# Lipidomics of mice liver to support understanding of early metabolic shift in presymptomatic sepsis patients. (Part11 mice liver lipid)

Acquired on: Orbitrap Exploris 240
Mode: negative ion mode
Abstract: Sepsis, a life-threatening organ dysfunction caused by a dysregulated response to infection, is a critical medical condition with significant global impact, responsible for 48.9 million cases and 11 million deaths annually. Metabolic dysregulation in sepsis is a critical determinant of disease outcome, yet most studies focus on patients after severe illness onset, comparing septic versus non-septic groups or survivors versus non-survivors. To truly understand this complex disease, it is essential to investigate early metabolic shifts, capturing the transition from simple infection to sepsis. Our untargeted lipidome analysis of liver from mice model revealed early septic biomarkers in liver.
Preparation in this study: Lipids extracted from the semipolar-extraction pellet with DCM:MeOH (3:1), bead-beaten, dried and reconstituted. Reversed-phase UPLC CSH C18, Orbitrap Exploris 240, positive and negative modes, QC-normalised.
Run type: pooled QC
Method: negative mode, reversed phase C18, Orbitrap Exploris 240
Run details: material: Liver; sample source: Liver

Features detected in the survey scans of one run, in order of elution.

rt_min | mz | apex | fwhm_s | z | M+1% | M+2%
4.18 | 734.018 | 2.6e5 | 11 | 1 | 52 | 104
4.20 | 785.144 | 1.6e5 | 4 | 1 | 65 | 55
4.24 | 719.149 | 3.8e5 | 5 | 1 | 64 | 83
4.24 | 803.143 | 3.3e5 | 5 | 1 | 31 | -
4.25 | 808.037 | 6.4e5 | 6 | 1 | 71 | -
4.25 | 818.067 | 5.6e5 | 7 | - | - | -
4.25 | 821.065 | 2.5e5 | 5 | - | - | -
4.25 | 813.033 | 1.6e5 | 5 | - | - | -
4.25 | 828.095 | 1.6e5 | 5 | - | - | -
4.26 | 793.502 | 2.4e5 | 5 | 1 | 45 | -
4.29 | 781.097 | 2.1e5 | 3 | - | - | -
4.29 | 681.114 | 1.7e5 | 4 | 1 | 56 | 38
4.30 | 815.081 | 8.5e5 | 5 | 1 | 73 | 58
4.30 | 834.005 | 2.3e5 | 4 | 1 | 75 | 85
4.31 | 785.089 | 3.4e5 | 10 | 1 | 58 | 55
4.32 | 867.518 | 1.8e5 | 5 | 1 | 50 | -
4.32 | 771.126 | 1.7e5 | 5 | 1 | 66 | 64
4.33 | 669.120 | 1.7e5 | 10 | - | - | -
4.33 | 579.070 | 1.6e5 | 5 | - | - | -
4.34 | 574.451 | 4.3e5 | 5 | 1 | 32 | -
4.34 | 782.114 | 3.7e5 | 7 | 1 | 78 | -
4.34 | 718.104 | 2.3e5 | 8 | - | - | -
4.34 | 891.080 | 1.7e5 | 3 | - | - | -
4.35 | 849.111 | 6.6e5 | 5 | - | - | -
4.35 | 779.115 | 6.6e5 | 7 | 1 | 72 | -
4.35 | 731.066 | 6.0e5 | 6 | - | - | -
4.35 | 792.143 | 5.3e5 | 7 | - | - | -
4.35 | 732.067 | 5.1e5 | 5 | 1 | 62 | 36
4.35 | 507.121 | 3.3e5 | 7 | 1 | 33 | -
4.35 | 965.080 | 3.0e5 | 6 | 1 | 62 | 62
4.36 | 914.009 | 1.6e6 | 7 | 1 | 65 | 103
4.36 | 461.116 | 6.2e5 | 7 | 1 | 43 | 23
4.36 | 850.112 | 5.9e5 | 5 | 1 | 79 | 43
4.36 | 811.177 | 2.5e5 | 3 | 1 | 62 | 63
4.36 | 930.056 | 2.0e5 | 7 | - | - | -
4.36 | 965.991 | 1.7e5 | 7 | - | - | -
4.36 | 918.093 | 1.7e5 | 6 | - | - | -
4.36 | 937.015 | 1.6e5 | 7 | - | - | -
4.37 | 877.115 | 1.0e6 | 6 | 1 | 69 | 71
4.37 | 781.115 | 7.3e5 | 6 | - | - | -
4.37 | 924.038 | 6.7e5 | 7 | 1 | 74 | 88
4.37 | 919.165 | 3.2e5 | 7 | 1 | 84 | 54
4.37 | 869.009 | 3.0e5 | 7 | 1 | 87 | -
4.37 | 888.022 | 2.1e5 | 7 | - | - | -
4.37 | 974.022 | 2.0e5 | 5 | 1 | 62 | -
4.38 | 903.979 | 4.4e5 | 6 | 1 | 75 | -
4.38 | 787.146 | 2.8e5 | 5 | - | - | -
4.38 | 857.129 | 2.3e5 | 6 | 1 | 73 | -
4.38 | 957.095 | 1.9e5 | 6 | - | - | -
4.38 | 940.088 | 1.7e5 | 7 | 1 | 69 | -
4.38 | 872.065 | 1.7e5 | 5 | 1 | 83 | -
4.39 | 905.978 | 7.1e5 | 6 | 1 | 59 | 68
4.39 | 797.126 | 5.8e5 | 9 | 1 | 71 | -
4.39 | 719.149 | 4.7e5 | 8 | 1 | 71 | 85
4.39 | 717.104 | 4.1e5 | 8 | - | - | -
4.39 | 871.007 | 3.6e5 | 8 | 1 | 64 | 48
4.39 | 955.096 | 3.4e5 | 6 | - | - | -
4.39 | 793.142 | 3.3e5 | 6 | - | - | -
4.39 | 203.074 | 3.0e5 | 7 | - | - | -
4.39 | 1489.283 | 2.7e5 | 3 | - | - | -
4.39 | 889.026 | 2.4e5 | 7 | 1 | 50 | 82
4.39 | 201.071 | 2.3e5 | 5 | - | - | -
4.39 | 815.140 | 1.9e5 | 5 | - | - | -
4.39 | 879.040 | 1.7e5 | 8 | - | - | -
4.39 | 811.127 | 1.7e5 | 6 | - | - | -
4.39 | 816.142 | 1.6e5 | 6 | - | - | -
4.40 | 769.502 | 7.7e5 | 5 | 1 | 54 | -
4.40 | 875.143 | 6.1e5 | 5 | 1 | 71 | -
4.40 | 203.087 | 5.7e5 | 8 | - | - | -
4.40 | 850.037 | 5.1e5 | 8 | 1 | 52 | 81
4.40 | 1339.269 | 4.6e5 | 3 | 1 | 62 | 46
4.40 | 654.089 | 4.5e5 | 4 | 1 | 67 | -
4.40 | 653.088 | 3.9e5 | 7 | - | - | -
4.40 | 1337.266 | 3.0e5 | 3 | 1 | 104 | -
4.40 | 744.052 | 2.8e5 | 7 | - | - | -
4.40 | 1249.215 | 2.7e5 | 3 | 1 | 73 | -
4.40 | 676.096 | 2.2e5 | 9 | - | - | -
4.40 | 938.090 | 2.1e5 | 7 | - | - | -
4.40 | 881.037 | 2.1e5 | 6 | - | - | -
4.40 | 825.145 | 2.0e5 | 8 | 1 | 62 | -
4.40 | 887.026 | 1.7e5 | 9 | - | - | -
4.40 | 828.094 | 1.7e5 | 7 | - | - | -
4.42 | 297.047 | 5.9e5 | 5 | 1 | 24 | -
4.42 | 371.066 | 3.2e5 | 5 | 1 | 32 | -
4.42 | 299.026 | 2.6e5 | 5 | - | - | -
4.42 | 860.065 | 2.4e5 | 8 | 1 | 77 | -
4.42 | 373.045 | 2.3e5 | 5 | - | - | -
4.42 | 733.014 | 2.2e5 | 6 | 1 | 63 | 88
4.42 | 447.063 | 2.2e5 | 5 | - | - | -
4.42 | 576.863 | 1.9e5 | 12 | - | - | -
4.42 | 719.105 | 1.8e5 | 9 | 1 | 59 | -
4.42 | 715.126 | 1.7e5 | 5 | - | - | -
4.43 | 1025.161 | 8.1e5 | 4 | 1 | 93 | 103
4.43 | 683.135 | 6.3e5 | 5 | - | - | -
4.43 | 1116.212 | 6.1e5 | 3 | 1 | 90 | 82
4.43 | 521.082 | 5.3e5 | 5 | 1 | 44 | 29
4.43 | 1115.211 | 4.6e5 | 3 | - | - | -
4.43 | 824.004 | 3.8e5 | 5 | 1 | 62 | 91
4.43 | 685.133 | 3.3e5 | 5 | 1 | 40 | -
4.43 | 738.012 | 3.2e5 | 6 | - | - | -
4.43 | 567.088 | 2.3e5 | 5 | 1 | 58 | -
4.43 | 682.137 | 2.0e5 | 5 | - | - | -
4.43 | 772.108 | 1.6e5 | 5 | - | - | -
4.44 | 774.021 | 1.4e6 | 7 | 1 | 67 | 76
4.44 | 722.050 | 8.0e5 | 5 | 1 | 56 | 45
4.44 | 769.148 | 6.9e5 | 6 | 1 | 73 | 54
4.44 | 784.050 | 6.0e5 | 5 | 1 | 61 | 57
4.44 | 755.961 | 5.6e5 | 7 | 1 | 60 | 64
4.44 | 739.012 | 4.8e5 | 6 | 1 | 55 | 57
4.44 | 753.964 | 4.6e5 | 7 | 1 | 55 | -
4.44 | 684.136 | 4.5e5 | 5 | - | - | -
4.44 | 815.972 | 4.4e5 | 6 | 1 | 46 | 38
4.44 | 788.075 | 3.9e5 | 7 | 1 | 75 | 68
4.44 | 737.013 | 3.8e5 | 5 | - | - | -
4.44 | 325.184 | 3.0e5 | 13 | - | - | -
4.44 | 736.014 | 2.6e5 | 6 | - | - | -
4.44 | 729.025 | 1.8e5 | 5 | 1 | 72 | 90
4.44 | 565.090 | 1.8e5 | 4 | - | - | -
4.44 | 771.108 | 1.8e5 | 5 | - | - | -
4.44 | 786.998 | 1.7e5 | 5 | - | - | -
4.44 | 798.101 | 1.7e5 | 4 | - | - | -
4.44 | 226.966 | 1.7e5 | 10 | - | - | -
4.44 | 1305.219 | 1.6e5 | 2 | - | - | -
4.44 | 834.035 | 1.6e5 | 6 | - | - | -
4.45 | 953.121 | 1.1e6 | 5 | 1 | 94 | 76
4.45 | 767.988 | 9.0e5 | 7 | 1 | 41 | 22
4.45 | 805.075 | 7.0e5 | 4 | 1 | 77 | 62
4.45 | 654.302 | 4.1e5 | 5 | - | - | -
4.45 | 813.975 | 2.9e5 | 6 | 1 | 66 | -
4.45 | 718.994 | 2.2e5 | 6 | 1 | 61 | 106
4.45 | 753.007 | 1.9e5 | 5 | - | - | -
4.45 | 768.072 | 1.8e5 | 4 | 1 | 53 | -
4.45 | 739.052 | 1.6e5 | 5 | - | - | -
4.47 | 695.130 | 9.0e5 | 5 | 1 | 54 | 41
4.47 | 574.451 | 2.4e5 | 5 | 1 | 35 | -
4.47 | 761.997 | 1.6e5 | 5 | - | - | -
4.48 | 564.344 | 7.1e5 | 5 | 1 | 36 | 9
4.48 | 618.477 | 4.9e5 | 5 | 1 | 43 | -
4.48 | 704.025 | 1.7e5 | 3 | 1 | 46 | 87
4.48 | 803.144 | 1.7e5 | 6 | - | - | -
4.48 | 346.177 | 1.6e5 | 4 | - | - | -
4.48 | 207.837 | 1.6e5 | 16 | - | - | -
4.51 | 219.845 | 2.4e5 | 14 | - | - | -
4.55 | 645.131 | 1.6e5 | 7 | 1 | 56 | 75
4.56 | 789.144 | 8.2e5 | 5 | 1 | 71 | 60
4.56 | 519.103 | 5.4e5 | 8 | - | - | -
4.57 | 210.950 | 6.9e5 | 53 | - | - | -
4.59 | 520.104 | 2.3e5 | 8 | - | - | -
4.59 | 521.102 | 1.6e5 | 7 | 1 | 35 | -
4.60 | 725.122 | 7.6e5 | 8 | 1 | 60 | 38
4.60 | 744.048 | 1.7e5 | 7 | 1 | 50 | 74
4.61 | 669.120 | 7.4e5 | 7 | 1 | 66 | 44
4.61 | 299.002 | 2.5e5 | 53 | - | - | -
4.62 | 579.070 | 6.9e5 | 7 | 1 | 54 | 41
4.62 | 848.058 | 6.6e5 | 6 | 1 | 75 | 85
4.62 | 795.147 | 3.5e5 | 7 | 1 | 67 | 95
4.62 | 822.166 | 2.0e5 | 7 | 1 | 61 | 55
4.63 | 858.087 | 4.2e5 | 6 | 1 | 72 | 51
4.63 | 341.049 | 3.2e5 | 13 | - | - | -
4.63 | 221.843 | 1.8e5 | 39 | - | - | -
4.63 | 618.477 | 1.8e5 | 5 | - | - | -
4.66 | 256.955 | 6.2e5 | 53 | - | - | -
4.67 | 881.518 | 2.1e5 | 4 | - | - | -
4.68 | 695.129 | 5.1e5 | 2 | 1 | 53 | 37
4.68 | 235.926 | 1.6e5 | 10 | - | - | -
4.69 | 894.082 | 1.4e6 | 7 | 1 | 56 | 37
4.69 | 920.030 | 3.6e5 | 2 | - | - | -
4.69 | 907.059 | 3.2e5 | 2 | - | - | -
4.71 | 791.144 | 5.2e5 | 3 | - | - | -
4.72 | 887.051 | 8.1e5 | 13 | - | - | -
4.73 | 828.196 | 1.4e6 | 5 | - | - | -
4.73 | 902.116 | 1.3e6 | 10 | 1 | 71 | -
4.73 | 837.175 | 1.1e6 | 6 | - | - | -
4.73 | 886.121 | 9.5e5 | 4 | - | - | -
4.73 | 901.080 | 8.3e5 | 6 | - | - | -
4.73 | 839.173 | 7.9e5 | 6 | - | - | -
4.73 | 200.802 | 6.2e5 | 6 | - | - | -
4.73 | 507.121 | 6.1e5 | 5 | - | - | -
4.73 | 824.183 | 5.3e5 | 4 | - | - | -
4.74 | 203.074 | 1.4e6 | 6 | - | - | -
4.74 | 243.053 | 9.6e5 | 5 | - | - | -
4.74 | 805.293 | 9.4e5 | 5 | - | - | -
4.74 | 923.141 | 8.9e5 | 11 | - | - | -
4.74 | 288.936 | 7.4e5 | 8 | - | - | -
4.74 | 440.888 | 7.0e5 | 10 | - | - | -
4.74 | 897.082 | 4.9e5 | 10 | - | - | -
4.75 | 581.140 | 1.0e6 | 5 | - | - | -
4.75 | 783.187 | 9.4e5 | 5 | - | - | -
4.75 | 784.188 | 8.5e5 | 6 | - | - | -
4.75 | 227.495 | 8.1e5 | 5 | - | - | -
4.75 | 242.943 | 8.0e5 | 175 | - | - | -
4.75 | 847.160 | 7.4e5 | 10 | - | - | -
4.75 | 899.081 | 6.8e5 | 5 | 1 | 73 | -
4.75 | 943.148 | 6.2e5 | 7 | - | - | -
4.75 | 931.077 | 5.9e5 | 7 | - | - | -
4.75 | 858.116 | 5.8e5 | 6 | - | - | -
4.77 | 924.143 | 9.9e5 | 10 | 1 | 82 | -
4.77 | 838.175 | 8.2e5 | 6 | - | - | -
4.77 | 887.118 | 6.9e5 | 5 | 1 | 82 | -
4.77 | 941.146 | 6.3e5 | 7 | - | - | -
4.77 | 857.115 | 5.8e5 | 5 | - | - | -
4.77 | 917.077 | 5.6e5 | 7 | - | - | -
4.77 | 201.052 | 4.0e5 | 5 | - | - | -
4.78 | 822.185 | 1.5e6 | 8 | 1 | 62 | -
4.78 | 201.071 | 1.3e6 | 6 | - | - | -
4.79 | 919.078 | 4.5e5 | 3 | - | - | -
4.80 | 669.120 | 4.3e5 | 3 | 1 | 66 | -
4.80 | 654.301 | 4.1e5 | 3 | - | - | -
4.81 | 857.517 | 2.8e5 | 4 | - | - | -
4.81 | 849.085 | 1.9e5 | 3 | - | - | -
4.81 | 889.124 | 1.8e5 | 3 | - | - | -
4.82 | 879.157 | 4.1e5 | 3 | - | - | -
4.82 | 887.130 | 2.7e5 | 5 | - | - | -
4.82 | 944.066 | 2.4e5 | 5 | - | - | -
4.83 | 895.083 | 7.2e5 | 8 | - | - | -
4.83 | 893.155 | 6.5e5 | 5 | 1 | 80 | 71
4.83 | 917.166 | 3.3e5 | 6 | - | - | -
4.84 | 892.084 | 1.4e6 | 8 | 1 | 81 | -
4.84 | 886.052 | 1.1e6 | 16 | - | - | -
4.84 | 819.517 | 1.1e6 | 5 | 1 | 51 | 16
4.84 | 860.110 | 3.3e5 | 2 | - | - | -
4.84 | 942.068 | 2.4e5 | 6 | - | - | -
4.84 | 918.030 | 1.8e5 | 3 | - | - | -
4.85 | 695.130 | 6.4e5 | 3 | 1 | 50 | 37
4.87 | 341.049 | 1.6e5 | 4 | - | - | -
4.90 | 919.165 | 5.2e5 | 7 | 1 | 74 | -
4.90 | 870.011 | 3.6e5 | 6 | - | - | -
4.90 | 378.918 | 3.1e5 | 51 | - | - | -
4.90 | 940.089 | 2.2e5 | 6 | - | - | -
4.90 | 879.040 | 1.9e5 | 6 | - | - | -
4.90 | 321.904 | 1.8e5 | 14 | - | - | -
4.91 | 699.095 | 1.4e6 | 5 | 1 | 57 | 52
4.91 | 653.088 | 7.6e5 | 4 | 1 | 59 | 39
4.91 | 581.049 | 7.2e5 | 5 | 1 | 45 | 49
4.91 | 787.147 | 5.5e5 | 4 | 1 | 79 | -
4.91 | 871.008 | 4.5e5 | 6 | 1 | 64 | 65
4.91 | 729.178 | 3.3e5 | 12 | 1 | 70 | -
4.91 | 815.140 | 3.0e5 | 3 | - | - | -
4.91 | 974.020 | 2.9e5 | 5 | - | - | -
4.91 | 949.120 | 2.6e5 | 5 | - | - | -
4.91 | 851.111 | 2.3e5 | 6 | - | - | -
4.92 | 857.131 | 1.6e6 | 6 | 1 | 69 | 69
4.92 | 914.009 | 1.6e6 | 6 | 1 | 81 | -
4.92 | 806.135 | 1.3e6 | 5 | 1 | 59 | 53
4.92 | 924.038 | 9.6e5 | 6 | 1 | 62 | 90
4.92 | 717.105 | 6.5e5 | 5 | 1 | 64 | 49
4.92 | 955.095 | 4.6e5 | 5 | 1 | 86 | 72
4.92 | 434.871 | 3.3e5 | 6 | - | - | -
4.92 | 872.066 | 3.3e5 | 5 | 1 | 80 | 85
4.92 | 939.090 | 2.3e5 | 6 | - | - | -
4.92 | 938.091 | 2.1e5 | 6 | - | - | -
4.92 | 976.019 | 2.1e5 | 6 | 1 | 89 | -
4.92 | 881.037 | 1.8e5 | 5 | - | - | -
4.92 | 937.014 | 1.8e5 | 5 | - | - | -
4.93 | 905.979 | 5.7e5 | 5 | 1 | 60 | 82
4.93 | 869.010 | 4.2e5 | 6 | - | - | -
4.93 | 903.980 | 4.2e5 | 6 | 1 | 64 | -
4.93 | 934.069 | 4.0e5 | 4 | 1 | 64 | -
4.93 | 310.931 | 3.1e5 | 29 | - | - | -
4.93 | 889.028 | 2.7e5 | 5 | - | - | -
4.93 | 922.029 | 2.6e5 | 13 | - | - | -
4.93 | 849.110 | 2.5e5 | 3 | - | - | -
4.93 | 891.028 | 2.4e5 | 6 | 1 | 74 | -
4.93 | 928.984 | 2.0e5 | 3 | - | - | -
4.94 | 800.142 | 5.8e5 | 6 | 1 | 57 | 35
4.94 | 965.990 | 2.8e5 | 5 | - | - | -
4.94 | 911.111 | 1.8e5 | 5 | - | - | -
4.94 | 975.022 | 1.6e5 | 5 | - | - | -
4.96 | 979.130 | 1.9e5 | 5 | 1 | 79 | -
4.97 | 890.099 | 2.9e5 | 4 | 1 | 79 | -
4.97 | 889.099 | 2.6e5 | 4 | - | - | -
4.97 | 798.528 | 2.5e5 | 7 | 1 | 48 | -
4.97 | 886.134 | 2.0e5 | 6 | - | - | -
4.97 | 655.067 | 1.9e5 | 4 | - | - | -
4.98 | 371.066 | 2.0e5 | 6 | - | - | -
4.99 | 793.168 | 3.8e5 | 9 | - | - | -
5.00 | 794.173 | 3.7e5 | 12 | - | - | -
5.00 | 739.156 | 1.9e5 | 5 | 1 | 53 | -
5.03 | 829.134 | 5.5e5 | 6 | 1 | 61 | 51
5.03 | 784.492 | 3.0e5 | 6 | 1 | 54 | -
5.03 | 848.056 | 1.9e5 | 6 | 1 | 59 | 92
5.06 | 848.544 | 5.1e5 | 7 | 1 | 52 | 16
5.09 | 803.105 | 6.5e5 | 5 | 1 | 77 | 60
5.09 | 919.076 | 2.9e5 | 5 | 1 | 86 | 68
5.09 | 893.154 | 2.4e5 | 7 | 1 | 84 | 70
5.09 | 839.082 | 2.0e5 | 5 | 1 | 76 | 99
5.09 | 917.097 | 1.8e5 | 5 | 1 | 76 | -
5.10 | 953.122 | 1.1e6 | 5 | 1 | 82 | 84
5.10 | 817.157 | 5.8e5 | 14 | 1 | 81 | 59
5.10 | 849.111 | 4.1e5 | 5 | 1 | 79 | 61
5.10 | 999.129 | 3.9e5 | 5 | 1 | 93 | 84
5.10 | 727.109 | 3.8e5 | 5 | - | - | -
5.10 | 859.130 | 3.4e5 | 8 | 1 | 78 | 61
5.10 | 991.097 | 2.1e5 | 5 | 1 | 61 | 49
5.10 | 1067.114 | 2.0e5 | 5 | 1 | 75 | 108
5.10 | 989.097 | 1.8e5 | 5 | 1 | 93 | -
5.11 | 588.467 | 6.2e5 | 5 | 1 | 41 | -
5.11 | 745.112 | 5.1e5 | 7 | 1 | 74 | 57
5.11 | 493.242 | 4.1e5 | 17 | - | - | -
5.11 | 729.109 | 3.0e5 | 7 | - | - | -
5.11 | 325.184 | 2.8e5 | 26 | 1 | 15 | -
5.11 | 311.169 | 2.5e5 | 75 | - | - | -
5.11 | 346.018 | 1.8e5 | 15 | - | - | -
5.11 | 655.064 | 1.7e5 | 7 | - | - | -
5.12 | 210.950 | 9.9e5 | 18 | - | - | -
5.12 | 256.955 | 8.3e5 | 21 | - | - | -
5.12 | 563.130 | 4.9e5 | 5 | 1 | 52 | 30
5.12 | 728.108 | 3.9e5 | 9 | - | - | -
5.12 | 299.002 | 3.0e5 | 18 | - | - | -
5.12 | 730.105 | 2.5e5 | 8 | 1 | 60 | 29
5.12 | 718.047 | 2.1e5 | 7 | - | - | -
5.12 | 739.136 | 2.1e5 | 7 | 1 | 59 | -
5.14 | 714.054 | 1.4e6 | 8 | 1 | 64 | 74
5.14 | 461.116 | 5.1e5 | 8 | 1 | 40 | -
5.14 | 729.177 | 3.9e5 | 6 | - | - | -
5.14 | 764.036 | 3.1e5 | 7 | 1 | 56 | 72
5.14 | 623.168 | 2.7e5 | 5 | - | - | -
5.14 | 679.046 | 2.3e5 | 8 | 1 | 56 | 62
5.14 | 795.518 | 2.1e5 | 5 | 1 | 65 | -
5.14 | 624.168 | 1.8e5 | 5 | 1 | 64 | -
5.14 | 693.997 | 1.6e5 | 8 | - | - | -
5.15 | 667.135 | 1.6e6 | 7 | 1 | 57 | 46
5.15 | 724.083 | 7.7e5 | 7 | 1 | 55 | 34
5.15 | 579.161 | 4.0e5 | 6 | 1 | 53 | 36
5.15 | 708.021 | 3.9e5 | 8 | - | - | -
5.15 | 677.045 | 1.9e5 | 6 | - | - | -
5.15 | 769.148 | 1.6e5 | 6 | 1 | 64 | -
5.16 | 704.026 | 1.1e6 | 8 | 1 | 53 | 105
5.16 | 671.099 | 1.0e6 | 5 | 1 | 60 | 48
5.16 | 822.529 | 3.9e5 | 7 | 1 | 53 | -
5.16 | 662.084 | 3.8e5 | 7 | 1 | 67 | 45
5.16 | 709.182 | 3.7e5 | 6 | 1 | 53 | 44
5.16 | 221.025 | 3.4e5 | 20 | - | - | -
5.16 | 738.136 | 2.3e5 | 7 | - | - | -
5.16 | 507.121 | 2.2e5 | 7 | 1 | 46 | 34
5.16 | 754.008 | 1.8e5 | 7 | 1 | 55 | 83
5.16 | 533.156 | 1.6e5 | 6 | - | - | -
5.17 | 881.518 | 5.4e5 | 5 | 1 | 65 | 22
5.17 | 801.139 | 3.3e5 | 9 | - | - | -
5.18 | 769.502 | 7.8e5 | 5 | 1 | 42 | -
5.18 | 977.171 | 4.0e5 | 6 | 1 | 94 | 80
5.18 | 695.997 | 1.8e5 | 7 | - | - | -
5.18 | 709.021 | 1.7e5 | 8 | - | - | -
5.19 | 221.842 | 2.1e5 | 17 | - | - | -
5.20 | 219.845 | 3.5e5 | 18 | - | - | -
5.20 | 205.840 | 1.6e5 | 17 | - | - | -
5.22 | 755.115 | 8.3e5 | 4 | 1 | 66 | 61
5.22 | 829.114 | 6.3e5 | 5 | 1 | 78 | -
5.22 | 840.008 | 2.8e5 | 3 | - | - | -
5.23 | 595.100 | 2.3e5 | 5 | - | - | -
5.25 | 879.105 | 3.2e5 | 3 | - | - | -
5.25 | 828.153 | 2.9e5 | 8 | - | - | -
5.25 | 818.140 | 2.8e5 | 6 | - | - | -
5.27 | 203.087 | 1.5e6 | 6 | - | - | -
5.27 | 833.111 | 1.4e6 | 6 | - | - | -
5.27 | 834.037 | 1.0e6 | 7 | - | - | -
5.27 | 203.074 | 6.7e5 | 6 | - | - | -
5.27 | 841.032 | 3.8e5 | 6 | - | - | -
5.27 | 901.037 | 3.2e5 | 6 | - | - | -
5.27 | 294.885 | 2.0e5 | 40 | - | - | -
5.27 | 916.022 | 1.9e5 | 6 | - | - | -
5.28 | 831.113 | 1.6e6 | 8 | - | - | -
5.28 | 803.123 | 1.2e6 | 7 | 1 | 77 | 42
5.28 | 653.087 | 1.2e6 | 5 | 1 | 63 | 48
5.28 | 835.032 | 1.1e6 | 6 | 1 | 48 | 39
5.28 | 744.226 | 9.2e5 | 5 | - | - | -
5.28 | 201.071 | 6.2e5 | 5 | - | - | -
5.28 | 894.008 | 5.9e5 | 5 | 1 | 50 | -
5.28 | 893.008 | 5.8e5 | 6 | - | - | -
5.28 | 892.010 | 5.7e5 | 6 | - | - | -
5.28 | 930.013 | 4.7e5 | 6 | - | - | -
5.28 | 842.030 | 3.9e5 | 5 | - | - | -
5.28 | 903.031 | 3.9e5 | 6 | - | - | -
5.28 | 917.022 | 3.6e5 | 6 | - | - | -
5.28 | 928.013 | 3.1e5 | 7 | - | - | -
5.28 | 227.495 | 3.1e5 | 6 | - | - | -
5.28 | 876.036 | 2.9e5 | 6 | - | - | -
5.28 | 872.057 | 2.2e5 | 3 | - | - | -
5.28 | 371.066 | 2.2e5 | 5 | - | - | -
5.29 | 815.141 | 1.0e6 | 7 | 1 | 66 | 53
5.29 | 891.009 | 5.8e5 | 6 | - | - | -
5.29 | 843.027 | 5.4e5 | 4 | 1 | 52 | 66
5.29 | 909.090 | 4.9e5 | 6 | 1 | 46 | -
5.29 | 866.007 | 3.7e5 | 5 | - | - | -
5.29 | 902.115 | 2.9e5 | 6 | - | - | -
5.29 | 632.493 | 2.6e5 | 7 | - | - | -
5.29 | 927.093 | 2.5e5 | 6 | - | - | -
5.30 | 811.128 | 1.6e6 | 6 | 1 | 65 | 52
5.30 | 903.118 | 5.2e5 | 7 | 1 | 71 | -
5.30 | 746.103 | 3.0e5 | 3 | - | - | -
5.30 | 872.080 | 2.9e5 | 6 | - | - | -
5.30 | 838.030 | 2.1e5 | 6 | - | - | -
5.31 | 802.122 | 1.4e6 | 8 | - | - | -
5.31 | 833.035 | 1.2e6 | 8 | - | - | -
5.31 | 832.113 | 1.1e6 | 8 | - | - | -
5.31 | 508.876 | 2.8e5 | 22 | - | - | -
5.33 | 771.517 | 7.9e5 | 5 | 1 | 46 | -
5.33 | 799.140 | 7.2e5 | 17 | - | - | -
5.33 | 801.139 | 4.5e5 | 14 | - | - | -
5.33 | 916.531 | 3.0e5 | 6 | - | - | -
